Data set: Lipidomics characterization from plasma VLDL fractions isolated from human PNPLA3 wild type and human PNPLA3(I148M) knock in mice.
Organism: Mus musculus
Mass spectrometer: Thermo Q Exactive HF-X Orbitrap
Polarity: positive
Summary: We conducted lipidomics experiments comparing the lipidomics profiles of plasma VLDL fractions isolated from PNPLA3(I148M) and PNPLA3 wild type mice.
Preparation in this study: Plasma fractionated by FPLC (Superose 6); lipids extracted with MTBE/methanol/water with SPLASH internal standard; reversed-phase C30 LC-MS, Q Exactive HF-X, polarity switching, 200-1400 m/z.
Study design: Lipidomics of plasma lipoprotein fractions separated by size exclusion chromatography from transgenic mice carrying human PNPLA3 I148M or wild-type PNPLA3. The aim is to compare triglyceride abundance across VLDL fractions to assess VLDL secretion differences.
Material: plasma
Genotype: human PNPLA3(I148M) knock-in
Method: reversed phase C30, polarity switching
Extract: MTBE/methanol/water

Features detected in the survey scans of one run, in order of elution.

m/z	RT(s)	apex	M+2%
216.1457	1379	1.3e5	-
294.2280	1379	1.2e5	-
437.1936	1380	2.8e5	-
938.0098	1380	2.0e5	-
211.0966	1380	1.7e5	-
248.1121	1380	1.5e5	-
1071.9404	1381	1.9e5	-
1100.0946	1381	1.8e5	-
446.3423	1381	1.3e5	-
276.1193	1382	2.3e5	-
729.7601	1382	1.6e5	-
908.8653	1383	2.5e5	-
735.6386	1383	1.7e5	-
293.1971	1383	1.5e5	-
258.1562	1384	1.9e5	-
466.3752	1384	1.4e5	-
453.3257	1385	1.6e5	-
730.6580	1386	1.6e5	-
302.2335	1386	1.5e5	-
494.4772	1386	1.4e5	-
719.6506	1387	2.4e5	-
798.7212	1387	1.5e5	-
440.3140	1387	1.5e5	-
254.1612	1387	1.4e5	-
242.1249	1387	1.4e5	-
444.1865	1387	1.4e5	-
273.1921	1387	1.2e5	-
248.1355	1388	2.6e5	-
261.0660	1388	2.0e5	-
1183.1868	1388	1.6e5	-
275.1467	1388	1.5e5	-
875.7567	1389	2.8e5	-
1077.1621	1389	2.2e5	-
341.2300	1389	1.5e5	-
281.2336	1389	1.3e5	-
263.0816	1390	1.9e5	-
686.4400	1390	1.6e5	-
773.7876	1390	1.3e5	-
859.7625	1391	1.8e5	-
565.5373	1391	1.8e5	-
220.1058	1391	1.6e5	-
407.3348	1392	1.9e5	-
213.1712	1392	1.8e5	-
259.1521	1392	1.3e5	-
265.1271	1393	3.0e5	-
235.1176	1393	1.6e5	-
815.7179	1393	1.5e5	-
1068.0789	1393	1.5e5	-
224.1500	1393	1.5e5	-
268.1400	1394	1.9e5	-
267.1436	1394	1.8e5	-
279.1579	1394	1.7e5	-
325.2600	1394	1.5e5	-
293.2085	1394	1.4e5	-
272.1856	1394	1.6e5	-
408.3326	1394	1.6e5	-
263.1867	1395	1.8e5	-
378.3208	1395	1.7e5	-
392.2882	1395	1.4e5	-
769.6927	1396	2.4e5	-
740.7018	1396	2.1e5	-
547.2891	1396	2.0e5	-
293.1722	1396	1.9e5	-
227.1868	1396	1.8e5	-
310.1123	1396	1.3e5	-
309.1536	1397	1.8e5	-
571.4619	1397	1.6e5	-
240.1533	1397	1.6e5	-
212.1759	1397	1.5e5	-
440.3856	1397	1.2e5	-
748.5248	1398	3.0e5	-
235.1302	1398	1.6e5	-
211.0967	1399	1.5e5	-
357.1520	1399	1.5e5	-
225.2075	1399	1.4e5	-
830.7100	1400	1.8e5	-
339.2138	1400	1.3e5	-
372.2804	1401	1.9e5	-
273.1311	1401	1.5e5	-
1044.0314	1401	1.4e5	-
215.1391	1401	1.2e5	-
365.1361	1401	2.5e5	-
937.0059	1401	2.5e5	-
1072.0636	1401	2.0e5	-
341.1570	1401	1.9e5	-
204.1240	1401	1.5e5	-
251.1253	1401	1.5e5	-
496.3850	1401	1.5e5	-
969.8901	1401	1.3e5	-
228.1457	1401	1.2e5	-
272.1549	1402	3.5e5	-
343.2243	1402	2.3e5	-
301.1263	1402	2.2e5	-
216.1457	1402	1.3e5	-
343.2458	1403	1.6e5	-
669.6290	1404	1.7e5	-
264.1811	1404	1.4e5	-
509.4749	1405	1.7e5	-
791.6901	1405	1.7e5	-
440.3139	1405	1.7e5	-
329.2447	1405	1.6e5	-
272.1857	1405	1.5e5	-
212.1396	1405	1.5e5	-
765.7203	1406	2.1e5	-
220.1058	1406	2.1e5	-
446.3424	1406	1.4e5	-
666.6028	1406	1.3e5	-
276.1568	1407	1.4e5	-
365.2288	1407	1.2e5	-
337.1603	1408	1.8e5	-
295.1514	1408	1.7e5	-
381.3406	1408	1.6e5	-
859.7616	1408	1.4e5	-
725.6885	1408	2.1e5	-
217.1198	1408	1.9e5	-
277.2021	1408	1.9e5	-
245.1362	1408	1.7e5	-
329.1571	1408	1.5e5	-
275.1468	1408	1.4e5	-
309.1674	1408	1.4e5	-
476.3074	1408	1.3e5	-
1077.1618	1409	1.8e5	-
259.1519	1409	1.5e5	-
571.4616	1409	1.5e5	-
522.5087	1409	1.4e5	-
593.5691	1409	1.4e5	-
214.1802	1410	1.9e5	-
408.3325	1410	1.9e5	-
308.2433	1411	2.3e5	-
254.1612	1411	2.1e5	-
1100.0950	1411	1.6e5	-
240.1532	1411	1.4e5	-
1013.9957	1412	2.1e5	-
373.1834	1412	1.9e5	-
321.2645	1412	1.8e5	-
1182.1843	1412	1.8e5	-
815.7174	1412	1.6e5	-
1128.1275	1412	1.5e5	-
339.2504	1412	1.5e5	-
723.6405	1412	1.4e5	-
288.1302	1412	1.4e5	-
341.2297	1412	1.2e5	-
761.6706	1413	3.3e5	-
409.1982	1413	2.4e5	-
406.2932	1413	2.3e5	-
990.8663	1413	2.1e5	-
573.9008	1413	2.1e5	-
291.2539	1413	1.9e5	-
222.1349	1413	1.7e5	-
496.3851	1413	1.5e5	-
283.1872	1414	2.3e5	-
216.1595	1414	1.8e5	-
211.1692	1414	1.4e5	-
283.2244	1415	3.6e5	-
250.1297	1415	1.4e5	-
301.1263	1415	2.1e5	-
213.0868	1415	2.1e5	-
311.2078	1415	1.8e5	-
440.3139	1415	1.8e5	-
329.2450	1415	1.5e5	-
270.1560	1416	1.6e5	-
665.5994	1417	3.0e5	-
339.1776	1417	1.9e5	-
577.5700	1417	1.5e5	-
293.1971	1417	1.5e5	-
217.1198	1418	1.8e5	-
276.1568	1418	1.7e5	-
561.5724	1418	1.3e5	-
668.6181	1419	2.3e5	-
335.1445	1419	1.4e5	-
242.1248	1419	1.4e5	-
319.1726	1420	3.7e5	-
209.1650	1420	2.0e5	-
1044.0324	1420	1.9e5	-
278.1602	1420	1.7e5	-
233.1011	1420	1.3e5	-
469.3935	1421	1.9e5	-
257.1360	1421	1.8e5	-
211.0966	1421	1.7e5	-
335.9784	1421	1.6e5	-
407.3348	1421	1.6e5	-
288.1301	1421	1.5e5	-
369.2612	1421	1.5e5	-
444.3239	1422	2.1e5	-
669.6293	1422	1.6e5	-
320.2559	1422	2.0e5	-
638.6279	1422	2.0e5	-
475.3937	1422	1.8e5	-
341.2298	1422	1.7e5	-
341.1934	1422	1.6e5	-
442.3296	1422	1.5e5	-
1078.1656	1423	1.5e5	-
432.2808	1424	2.2e5	-
252.1812	1424	1.9e5	-
452.3584	1424	1.8e5	-
770.6900	1425	3.7e5	-
512.3015	1425	3.4e5	-
751.6332	1425	3.0e5	-
814.7154	1425	2.8e5	-
263.1116	1425	1.6e5	-
332.1491	1425	1.6e5	-
228.1456	1425	1.6e5	-
859.7619	1425	1.5e5	-
798.7210	1425	1.5e5	-
787.6882	1426	2.5e5	-
204.1596	1426	2.0e5	-
518.2602	1426	1.7e5	-
381.3402	1426	1.5e5	-
281.1595	1427	1.9e5	-
369.3491	1428	1.3e5	-
791.6893	1429	1.9e5	-
367.1712	1429	1.6e5	-
354.2850	1429	1.3e5	-
706.6425	1429	1.2e5	-
547.2895	1429	1.6e5	-
216.1457	1429	1.6e5	-
409.3718	1429	1.3e5	-
327.2021	1429	1.3e5	-
327.2394	1429	1.2e5	-
212.1758	1431	1.9e5	-
494.4775	1431	1.5e5	-
240.1531	1431	1.5e5	-
305.1575	1431	1.4e5	-
766.7178	1432	3.1e5	-
938.0094	1432	1.7e5	-
669.6287	1432	1.7e5	-
565.5380	1432	1.5e5	-
1096.1100	1432	1.4e5	-
254.1612	1433	2.0e5	-
1072.0634	1433	1.9e5	-
430.3645	1433	1.6e5	-
229.1049	1434	2.0e5	-
261.1962	1434	2.0e5	-
757.6935	1434	2.0e5	-
271.1765	1434	2.0e5	-
210.0851	1434	1.9e5	-
311.2559	1434	1.9e5	-
252.1087	1434	1.5e5	-
549.4818	1434	1.5e5	-
343.2346	1434	1.2e5	-
455.3777	1435	2.8e5	-
1050.1346	1435	2.2e5	-
335.2188	1435	1.8e5	-
329.1572	1435	1.7e5	-
321.2645	1435	1.7e5	-
242.1248	1435	1.6e5	-
341.1571	1435	1.5e5	-
338.2176	1436	1.8e5	-
211.0967	1436	1.6e5	-
267.1569	1436	2.1e5	-
286.2377	1436	2.0e5	-
281.1723	1436	1.6e5	-
801.4953	1436	1.5e5	-
216.1596	1436	1.4e5	-
273.1921	1436	1.4e5	-
480.3916	1436	1.3e5	-
215.1756	1437	2.4e5	-
270.1561	1437	1.5e5	-
311.1828	1438	2.1e5	-
1100.0948	1438	1.9e5	-
357.1522	1438	1.8e5	-
313.1984	1438	1.7e5	-
373.1835	1438	1.7e5	-
369.3493	1438	1.6e5	-
791.6905	1438	1.4e5	-
419.3154	1439	1.8e5	-
228.1457	1439	1.5e5	-
729.7602	1439	1.2e5	-
452.3583	1441	1.9e5	-
277.2020	1441	1.5e5	-
440.3140	1442	1.7e5	-
420.3321	1442	1.6e5	-
252.1453	1442	1.6e5	-
281.2337	1442	1.4e5	-
549.4819	1443	1.5e5	-
266.1729	1443	3.7e5	-
573.9007	1443	3.6e5	-
408.3326	1443	1.9e5	-
245.1361	1443	1.9e5	-
477.4786	1443	1.8e5	-
739.7046	1443	1.7e5	-
212.1952	1443	1.6e5	-
270.1426	1444	2.1e5	-
212.1759	1444	1.7e5	-
302.2336	1444	1.7e5	-
735.6382	1444	1.6e5	-
320.1465	1445	1.6e5	-
565.5381	1445	1.6e5	-
329.2447	1445	1.5e5	-
1099.0933	1446	3.7e5	-
1077.1616	1446	2.0e5	-
1013.9963	1446	1.8e5	-
496.3850	1447	2.1e5	-
249.1561	1447	1.9e5	-
209.1650	1447	1.9e5	-
859.7623	1447	1.5e5	-
686.4401	1448	2.0e5	-
279.1578	1448	1.8e5	-
509.4752	1448	1.8e5	-
313.1982	1448	1.7e5	-
288.1303	1448	1.5e5	-
263.1866	1448	1.4e5	-
211.1441	1449	1.5e5	-
453.3256	1450	1.7e5	-
339.2505	1450	1.6e5	-
224.1500	1450	1.5e5	-
989.8629	1450	2.7e5	-
547.2896	1450	1.6e5	-
264.1813	1450	1.5e5	-
384.3474	1450	1.5e5	-
230.1752	1450	1.5e5	-
320.2560	1451	2.1e5	-
204.1240	1451	1.7e5	-
1126.1216	1452	3.4e5	-
669.6287	1452	1.8e5	-
453.3982	1452	1.7e5	-
908.9743	1452	1.6e5	-
311.2080	1452	1.6e5	-
381.3406	1452	1.5e5	-
815.7180	1452	1.5e5	-
240.1531	1453	1.7e5	-
228.1458	1454	1.7e5	-
341.2299	1454	1.6e5	-
217.1199	1454	1.6e5	-
249.1331	1454	1.5e5	-
419.3152	1454	1.5e5	-
420.3323	1454	1.4e5	-
335.1445	1454	1.3e5	-
367.1712	1455	1.4e5	-
994.0725	1456	2.8e5	-
638.6279	1456	2.2e5	-
329.1571	1456	2.1e5	-
453.3257	1456	1.9e5	-
757.6933	1456	1.8e5	-
743.6779	1456	1.8e5	-
293.2088	1456	1.6e5	-
257.1361	1456	1.6e5	-
694.6910	1456	1.4e5	-
297.2288	1456	1.2e5	-
332.1489	1457	1.7e5	-
211.1442	1457	1.6e5	-
577.5701	1458	1.7e5	-
267.1436	1458	1.7e5	-
293.1723	1458	1.6e5	-
262.0504	1459	2.8e5	-
360.3238	1459	2.1e5	-
263.1867	1459	2.0e5	-
214.2166	1459	1.6e5	-
369.3492	1460	2.0e5	-
343.2458	1460	2.0e5	-
735.6379	1460	1.7e5	-
281.1722	1460	1.7e5	-
252.1812	1460	1.6e5	-
243.0194	1460	1.5e5	-
859.7621	1460	1.4e5	-
329.2449	1461	1.8e5	-
364.3053	1461	1.5e5	-
286.1343	1461	1.5e5	-
293.1971	1461	1.5e5	-
282.1917	1461	1.3e5	-
404.3315	1461	1.2e5	-
669.6287	1462	1.8e5	-
335.2190	1462	1.8e5	-
325.2600	1462	1.6e5	-
327.2020	1462	1.4e5	-
551.2411	1463	3.5e5	-
419.3154	1463	1.6e5	-
271.1766	1463	1.6e5	-
378.3211	1463	1.6e5	-
453.3982	1464	1.6e5	-
524.3675	1464	1.7e5	-
270.1560	1464	1.6e5	-
272.1856	1464	1.5e5	-
266.1476	1465	2.1e5	-
367.1711	1465	1.4e5	-
293.1721	1465	1.3e5	-
537.5064	1466	1.5e5	-
577.5128	1466	1.3e5	-
744.6749	1467	2.3e5	-
1182.1848	1467	1.7e5	-
561.5725	1467	1.5e5	-
730.6587	1467	1.5e5	-
287.1467	1468	2.6e5	-
351.3300	1468	2.3e5	-
425.2873	1468	2.2e5	-
210.0851	1468	2.0e5	-
311.2558	1468	1.7e5	-
591.5657	1468	1.6e5	-
565.5373	1468	1.5e5	-
408.3325	1469	1.9e5	-
229.1049	1469	1.7e5	-
279.1575	1469	1.7e5	-
320.2560	1470	2.0e5	-
549.4820	1470	1.7e5	-
368.3161	1470	1.3e5	-
294.1552	1470	2.1e5	-
216.1596	1470	1.7e5	-
297.1921	1470	1.4e5	-
288.1303	1470	1.4e5	-
577.5696	1470	1.4e5	-
